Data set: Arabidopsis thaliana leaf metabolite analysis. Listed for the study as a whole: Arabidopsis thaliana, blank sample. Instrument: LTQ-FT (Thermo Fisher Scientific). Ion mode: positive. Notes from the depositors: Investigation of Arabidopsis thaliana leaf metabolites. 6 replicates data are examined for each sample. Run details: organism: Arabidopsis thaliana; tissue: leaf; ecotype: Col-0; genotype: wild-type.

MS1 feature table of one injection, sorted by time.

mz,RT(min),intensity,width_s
378.039,25.12,1.7e4,31
409.110,25.12,1.5e4,5
1325.523,25.14,3.3e4,7
1126.687,25.14,3.2e4,142
1159.834,25.14,2.0e4,8
236.184,25.17,2.4e4,11
249.206,25.20,1.8e4,11
404.228,25.21,3.4e4,10
795.377,25.21,2.2e4,5
1325.238,25.21,1.8e4,20
811.436,25.21,1.3e4,8
1139.651,25.23,1.7e4,19
1159.709,25.23,1.6e4,20
1160.085,25.26,3.4e4,12
1125.631,25.27,1.1e4,6
311.001,25.29,1.3e4,10
1325.380,25.30,2.6e4,18
271.188,25.30,1.6e4,16
810.387,25.30,7.3e3,6
810.448,25.32,6.7e3,9
1159.961,25.33,2.3e4,22
249.206,25.33,2.1e4,10
1160.211,25.35,2.7e4,4
235.183,25.39,2.8e4,8
236.184,25.39,2.5e4,10
1102.645,25.39,8.8e3,9
380.036,25.39,8.2e3,9
611.160,25.44,2.7e4,5
309.004,25.48,1.1e4,11
810.387,25.48,6.7e3,7
609.264,25.50,9.6e3,22
376.042,25.52,2.0e4,31
1140.653,25.52,1.1e4,24
331.129,25.53,1.5e4,7
378.028,25.53,7.6e3,5
1343.351,25.56,3.6e4,13
1120.729,25.56,1.5e4,25
540.612,25.58,1.8e4,28
540.946,25.62,1.7e4,6
311.001,25.62,1.0e4,15
810.386,25.64,8.2e3,13
249.206,25.65,2.2e4,17
811.923,25.68,1.1e4,6
1139.651,25.74,1.4e4,15
1146.754,25.77,1.0e4,19
378.039,25.85,1.2e4,7
811.919,25.87,1.8e4,48
376.031,25.87,8.2e3,11
540.612,25.88,2.4e4,10
1124.626,25.90,1.7e4,18
311.001,25.90,1.2e4,7
309.004,25.94,1.0e4,17
344.116,25.96,1.1e4,5
378.028,25.96,8.7e3,10
311.995,26.05,2.0e4,9
714.187,26.05,1.8e4,12
236.184,26.06,2.9e4,17
376.041,26.08,1.6e4,16
378.039,26.08,1.3e4,22
810.387,26.08,9.1e3,11
1101.642,26.09,8.0e3,12
1125.629,26.11,8.6e3,9
1139.651,26.12,1.8e4,18
236.184,26.15,2.8e4,19
331.129,26.18,2.5e4,7
609.291,26.18,1.7e4,5
1120.728,26.20,1.4e4,26
607.266,26.20,9.8e3,8
953.424,26.23,1.7e4,10
953.884,26.25,1.9e4,7
505.182,26.26,1.8e4,8
376.042,26.26,1.5e4,5
794.402,26.29,2.9e4,5
309.004,26.29,1.4e4,9
953.080,26.31,3.7e4,13
953.683,26.31,2.6e4,5
507.161,26.32,1.9e4,6
952.879,26.32,8.6e3,8
794.570,26.34,2.5e4,7
609.290,26.35,1.3e4,12
376.032,26.35,7.6e3,7
609.264,26.37,8.9e3,32
1012.124,26.40,2.1e4,9
1120.728,26.41,1.8e4,16
501.061,26.43,3.5e4,10
249.206,26.43,1.9e4,23
995.095,26.43,1.5e4,6
308.003,26.43,1.3e4,31
1087.352,26.44,3.8e4,10
479.079,26.44,2.4e4,9
1050.453,26.44,2.3e4,10
974.177,26.44,2.1e4,9
1049.450,26.46,2.5e4,16
399.114,26.47,1.0e4,12
1101.646,26.47,9.6e3,16
380.032,26.52,3.6e4,184
236.184,26.53,2.8e4,16
400.125,26.53,1.8e4,5
378.039,26.55,1.3e4,10
714.186,26.58,7.2e3,5
540.947,26.67,1.4e4,16
381.175,26.69,3.0e4,9
956.285,26.70,1.5e4,6
1139.652,26.70,1.3e4,18
378.028,26.70,8.9e3,8
271.188,26.73,2.0e4,35
956.084,26.76,2.9e4,10
249.206,26.78,2.2e4,7
507.161,26.81,1.1e4,13
953.433,26.85,1.7e4,5
1124.733,26.85,1.2e4,4
810.387,26.87,1.4e4,15
1146.752,26.87,1.1e4,9
379.038,26.88,1.5e4,20
806.742,26.94,2.5e4,8
968.090,26.94,2.4e4,16
609.291,26.96,1.3e4,5
307.996,26.99,9.7e3,5
249.206,27.01,2.6e4,16
1209.362,27.01,1.9e4,13
1209.111,27.01,1.8e4,13
537.207,27.01,1.1e4,6
309.004,27.01,1.1e4,6
609.263,27.02,7.1e3,6
953.437,27.04,1.5e4,12
249.206,27.07,2.1e4,5
310.000,27.07,1.2e4,6
540.612,27.10,1.7e4,45
597.170,27.11,1.3e4,5
611.288,27.11,1.1e4,16
376.031,27.16,7.9e3,14
378.039,27.19,1.5e4,5
610.296,27.19,1.2e4,12
249.206,27.20,2.0e4,9
981.897,27.22,2.2e4,5
981.695,27.23,1.6e4,6
236.184,27.25,2.7e4,30
376.041,27.25,1.6e4,11
310.000,27.25,1.3e4,8
271.188,27.31,1.5e4,24
249.206,27.32,2.0e4,5
1139.652,27.32,1.8e4,25
309.989,27.32,1.0e4,7
311.995,27.38,3.0e4,14
249.206,27.40,1.9e4,6
1120.728,27.43,1.6e4,61
309.993,27.44,7.0e3,7
625.176,27.48,3.4e4,6
609.264,27.48,9.1e3,37
378.039,27.51,1.2e4,8
378.042,27.51,9.8e3,6
218.102,27.52,2.2e4,7
810.443,27.52,1.6e4,9
953.433,27.57,1.4e4,11
477.186,27.60,2.9e4,7
218.102,27.60,9.0e3,11
249.206,27.64,2.3e4,4
1140.653,27.66,7.4e3,16
507.161,27.69,2.0e4,7
249.206,27.70,2.0e4,7
540.947,27.73,1.9e4,26
376.041,27.73,1.7e4,13
236.184,27.75,3.0e4,11
714.188,27.75,2.5e4,15
810.387,27.75,7.9e3,16
540.244,27.80,2.4e4,5
610.293,27.81,7.9e3,11
376.031,27.83,6.2e3,9
236.184,27.86,2.9e4,22
249.206,27.92,2.3e4,18
271.188,27.93,1.7e4,5
610.295,27.99,7.4e3,7
1120.726,28.01,1.4e4,10
811.919,28.02,1.9e4,33
1066.942,28.04,1.9e4,5
880.359,28.04,1.8e4,7
810.386,28.07,8.1e3,16
889.117,28.10,1.8e4,5
611.160,28.12,1.9e4,6
271.188,28.13,1.9e4,33
1139.650,28.15,1.3e4,4
235.173,28.21,5.4e3,7
1067.142,28.22,1.7e4,12
1125.630,28.31,6.8e3,11
249.206,28.37,1.9e4,4
540.612,28.39,1.9e4,9
810.889,28.39,8.7e3,16
609.263,28.39,8.0e3,16
741.224,28.42,2.1e4,5
311.001,28.43,1.2e4,23
309.004,28.43,1.2e4,10
611.287,28.43,1.1e4,26
249.206,28.50,1.9e4,11
714.188,28.51,1.1e4,4
249.206,28.62,2.5e4,14
810.386,28.62,9.0e3,6
271.188,28.63,2.0e4,13
378.039,28.69,1.6e4,21
1101.725,28.71,8.8e3,10
236.184,28.72,3.1e4,25
347.168,28.77,2.4e4,10
342.212,28.77,1.9e4,7
309.004,28.77,1.2e4,17
609.264,28.78,8.9e3,26
610.294,28.78,8.7e3,14
1125.629,28.80,8.2e3,17
1101.641,28.80,8.2e3,10
1139.652,28.85,1.8e4,37
1104.703,28.85,7.6e3,10
380.032,28.86,3.2e4,14
1146.753,28.91,1.0e4,8
309.988,28.94,7.5e3,8
810.888,28.94,6.3e3,16
376.031,28.95,7.9e3,26
249.206,28.97,2.1e4,18
811.919,29.00,1.9e4,22
611.287,29.03,1.2e4,10
810.384,29.04,6.3e3,5
378.039,29.09,1.6e4,8
607.265,29.12,8.3e3,10
236.184,29.13,2.9e4,22
249.206,29.13,2.2e4,5
540.947,29.13,2.0e4,7
376.042,29.13,1.7e4,9
412.218,29.13,1.3e4,5
840.343,29.15,2.2e4,6
538.228,29.18,2.6e4,5
503.191,29.18,2.0e4,7
1101.647,29.18,8.5e3,11
311.995,29.20,2.7e4,141
714.188,29.26,2.7e4,8
377.041,29.26,2.2e4,93
236.184,29.27,3.3e4,12
376.042,29.29,1.8e4,9
473.202,29.35,1.9e4,5
1125.631,29.35,8.3e3,18
601.153,29.36,3.1e4,8
1123.365,29.36,2.8e4,9
1067.411,29.36,1.6e4,5
370.602,29.36,1.6e4,6
433.118,29.38,1.4e4,8
545.199,29.39,3.8e4,8
249.206,29.44,2.2e4,19
540.612,29.45,1.4e4,6
1140.658,29.48,1.0e4,7
512.206,29.56,2.1e4,8
236.184,29.58,2.9e4,18
1139.652,29.61,9.4e3,6
380.032,29.67,3.5e4,42
609.181,29.67,2.1e4,5
249.206,29.68,1.9e4,8
308.003,29.68,1.3e4,19
311.001,29.70,1.2e4,10
540.947,29.74,1.3e4,20
236.184,29.80,2.7e4,10
376.041,29.85,1.8e4,30
799.339,29.88,2.3e4,7
378.039,29.88,1.5e4,21
249.206,29.91,1.8e4,6
1120.729,29.94,1.3e4,30
395.191,29.97,1.4e4,5
235.189,29.97,6.1e3,9
249.206,29.99,1.9e4,9
376.031,29.99,8.4e3,4
236.184,30.05,2.7e4,28
811.919,30.06,1.6e4,30
271.188,30.08,1.6e4,26
249.206,30.11,2.1e4,22
611.287,30.11,1.0e4,9
236.185,30.12,7.5e3,16
552.208,30.14,1.7e4,8
235.184,30.14,6.1e3,8
810.387,30.18,8.5e3,10
395.191,30.21,3.6e4,11
540.612,30.21,2.0e4,15
378.028,30.21,1.0e4,6
1140.652,30.24,1.4e4,5
609.264,30.26,1.1e4,10
1125.629,30.26,9.9e3,6
311.995,30.30,2.0e4,27
609.290,30.32,1.6e4,7
379.038,30.32,1.6e4,7
310.000,30.32,1.2e4,12
668.218,30.35,2.3e4,9
308.003,30.35,1.3e4,10
1120.730,30.38,1.2e4,9
374.145,30.40,2.1e4,6
378.039,30.40,1.3e4,13
235.182,30.41,3.2e4,8
496.105,30.41,1.8e4,8
376.042,30.43,2.0e4,50
609.263,30.44,8.8e3,8
380.038,30.44,5.9e3,13
558.052,30.46,2.0e4,10
249.206,30.46,1.9e4,6
307.997,30.49,1.0e4,11
1077.558,30.50,2.0e4,12
271.188,30.53,1.7e4,16
1104.706,30.55,1.3e4,6
923.766,30.56,3.6e4,17
808.671,30.56,3.5e4,24
376.032,30.56,1.0e4,24
1078.228,30.58,3.4e4,20
379.039,30.58,2.8e4,22
311.995,30.59,2.1e4,4
540.612,30.59,1.9e4,4
808.797,30.61,3.4e4,20
811.918,30.61,1.6e4,10
808.923,30.65,3.2e4,6
545.129,30.70,2.6e4,7
1439.290,30.70,1.7e4,5
1165.500,30.73,3.1e4,11
1025.504,30.73,2.5e4,7
808.546,30.76,2.9e4,20
271.188,30.76,1.9e4,25
249.206,30.77,2.9e4,18
609.265,30.77,1.1e4,18
1139.652,30.79,1.8e4,30
668.218,30.80,1.9e4,5
249.206,30.83,2.4e4,6
811.919,30.83,2.2e4,6
540.612,30.85,2.0e4,4
308.003,30.88,1.0e4,5
311.995,30.89,2.3e4,13
249.206,30.92,2.3e4,16
376.031,30.94,8.6e3,7
309.004,30.95,1.7e4,7
517.134,30.97,2.3e4,15
680.153,30.97,2.2e4,13
953.437,30.97,2.1e4,7
1376.325,30.98,2.4e4,9
728.180,30.98,8.2e3,9
1411.302,31.02,3.2e4,9
1287.423,31.02,3.1e4,10
1357.295,31.02,2.3e4,6
401.123,31.02,1.9e4,11
1379.272,31.03,3.2e4,6
1149.487,31.05,2.8e4,3
564.143,31.05,2.4e4,18
371.206,31.06,2.0e4,7
378.039,31.09,1.5e4,8
810.385,31.15,1.0e4,9
552.207,31.18,2.8e4,8
1120.728,31.18,1.7e4,11
378.040,31.24,1.2e4,6
373.128,31.26,2.6e4,6
1139.652,31.26,2.1e4,19
524.176,31.27,3.7e4,9
609.290,31.27,2.2e4,5
529.132,31.29,2.2e4,9
545.129,31.33,3.0e4,9
1166.001,31.33,2.2e4,9
1438.372,31.35,3.4e4,7
1443.326,31.35,2.1e4,4
1319.450,31.36,2.4e4,10
680.154,31.39,1.7e4,17
607.264,31.44,1.3e4,15
1140.652,31.47,1.1e4,7
540.612,31.48,1.6e4,7
609.264,31.48,1.1e4,13
522.158,31.56,1.2e4,6
1124.627,31.58,1.9e4,32
249.206,31.59,2.2e4,46
378.039,31.59,1.5e4,12
311.001,31.59,1.3e4,8
611.287,31.62,1.3e4,6
309.004,31.62,1.3e4,28
323.124,31.65,2.6e4,9
543.184,31.65,1.5e4,5
306.097,31.67,2.8e4,9
235.182,31.70,3.3e4,5
953.428,31.73,2.5e4,8
1101.642,31.73,8.9e3,10
610.294,31.73,7.8e3,7
524.176,31.76,3.8e4,6
696.177,31.76,3.1e4,13
373.128,31.76,1.6e4,5
529.131,31.79,1.9e4,7
609.264,31.79,1.2e4,9
378.029,31.79,1.1e4,9
611.288,31.79,1.1e4,4
311.001,31.79,8.6e3,5
1139.650,31.85,1.8e4,6
1357.293,31.86,2.0e4,5
525.087,31.86,2.0e4,10
310.000,31.86,1.8e4,10
1319.449,31.88,3.2e4,12
1165.499,31.89,2.7e4,10
545.129,31.89,2.4e4,9
409.076,31.89,2.4e4,8
1120.727,31.89,1.3e4,5
236.184,31.94,3.0e4,7
271.188,32.00,1.6e4,14
1139.652,32.00,1.4e4,38
540.612,32.05,1.9e4,43
810.387,32.11,9.8e3,8
249.206,32.14,2.8e4,15
633.255,32.15,8.1e3,5
1125.625,32.17,9.5e3,7
371.206,32.18,2.4e4,5
